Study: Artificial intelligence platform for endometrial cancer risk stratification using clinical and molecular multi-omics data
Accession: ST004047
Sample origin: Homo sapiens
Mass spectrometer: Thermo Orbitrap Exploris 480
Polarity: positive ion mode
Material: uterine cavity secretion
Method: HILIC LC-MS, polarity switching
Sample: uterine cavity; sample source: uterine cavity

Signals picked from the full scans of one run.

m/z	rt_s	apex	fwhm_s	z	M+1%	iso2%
737.758	422	5.6e5	3	-	-	-
590.790	422	4.9e5	5	-	-	-
737.503	423	3.8e6	3	-	-	-
825.555	423	2.4e6	5	-	-	-
606.427	423	2.1e6	3	-	-	-
540.855	423	2.0e6	5	-	-	-
665.423	423	1.8e6	5	-	-	-
732.547	423	1.8e6	4	-	-	-
518.374	423	1.8e6	4	-	-	-
623.776	423	1.5e6	6	-	-	-
782.532	423	1.5e6	3	-	-	-
533.345	423	1.4e6	5	-	-	-
753.477	423	1.2e6	6	-	-	-
694.742	423	1.1e6	5	-	-	-
797.502	423	1.0e6	4	-	-	-
810.828	423	9.5e5	4	-	-	-
800.705	423	8.1e5	5	-	-	-
522.806	423	8.1e5	5	-	-	-
990.653	423	7.8e5	5	-	-	-
696.754	423	6.6e5	6	-	-	-
262.888	423	6.5e5	4	-	-	-
710.773	423	6.2e5	5	-	-	-
834.787	423	6.2e5	4	-	-	-
641.760	423	6.2e5	3	-	-	-
734.734	423	6.1e5	5	-	-	-
840.699	423	5.9e5	5	-	-	-
964.709	423	4.9e5	3	-	-	-
99.055	423	4.9e5	49	-	-	-
1012.634	424	5.0e5	5	-	-	-
729.741	424	7.5e5	5	-	-	-
719.774	424	4.8e5	8	-	-	-
156.964	425	1.5e6	14	-	-	-
130.097	425	1.5e6	80	-	-	-
257.075	425	1.2e6	7	-	-	-
630.070	425	1.1e6	5	1	36	-
332.895	425	9.3e5	23	-	-	-
795.740	425	8.5e5	4	-	-	-
301.038	425	7.3e5	11	-	-	-
125.082	425	6.7e5	13	-	-	-
186.160	425	6.4e5	16	-	-	-
342.952	425	5.4e5	13	-	-	-
300.941	425	5.2e5	13	-	-	-
178.059	426	2.0e6	13	-	-	-
652.053	426	1.8e6	5	1	37	-
674.034	426	1.3e6	5	1	23	-
426.991	426	1.2e6	5	-	-	-
780.770	426	1.1e6	17	-	-	-
696.016	426	8.8e5	5	-	-	-
864.751	426	7.8e5	10	-	-	-
699.775	426	7.8e5	13	-	-	-
323.020	426	6.8e5	9	-	-	-
140.068	426	2.3e6	9	-	-	-
279.057	426	1.0e6	11	-	-	-
156.042	426	7.8e5	8	-	-	-
260.949	426	6.1e5	14	-	-	-
565.138	427	7.7e5	6	-	-	-
587.120	427	5.9e5	5	-	-	-
764.739	428	3.7e6	14	-	-	-
1016.660	428	8.5e5	15	-	-	-
837.722	428	7.5e5	10	-	-	-
848.721	428	6.7e5	7	-	-	-
289.126	428	4.8e5	17	-	-	-
870.703	428	2.6e6	14	-	-	-
592.803	428	2.4e6	16	-	-	-
954.685	428	2.3e6	17	-	-	-
605.792	428	2.0e6	16	-	-	-
976.667	428	1.5e6	14	-	-	-
625.789	428	1.5e6	11	-	-	-
822.741	428	1.3e6	15	-	-	-
711.757	428	1.1e6	11	-	-	-
572.807	428	8.5e5	17	-	-	-
784.737	428	7.5e5	11	-	-	-
932.704	428	5.9e5	14	-	-	-
499.829	428	5.2e5	10	-	-	-
340.882	429	5.9e6	25	-	-	-
422.885	429	5.0e6	24	-	-	-
380.874	429	4.2e6	18	-	-	-
446.846	429	3.8e6	18	-	-	-
552.810	429	3.1e6	19	-	-	-
528.849	429	2.8e6	22	-	-	-
568.842	429	2.1e6	14	-	-	-
168.946	429	8.3e5	34	-	-	-
218.938	429	8.2e5	13	-	-	-
173.078	429	7.9e5	36	-	-	-
731.753	429	7.7e5	12	-	-	-
1082.631	429	6.7e5	15	-	-	-
290.884	429	5.2e5	26	-	-	-
178.946	430	4.3e6	15	-	-	-
658.775	430	4.1e6	15	1	10	-
486.839	430	2.8e6	19	-	-	-
650.845	430	1.7e6	20	-	-	-
674.806	430	1.4e6	15	-	-	-
678.771	430	1.1e6	13	-	-	-
817.721	430	8.4e5	11	-	-	-
462.877	430	3.3e6	22	-	-	-
120.102	430	3.2e6	33	-	-	-
217.105	430	8.9e5	55	-	-	-
780.714	430	5.8e5	7	-	-	-
709.449	431	5.3e6	3	1	41	-
112.087	431	5.2e6	17	1	6	-
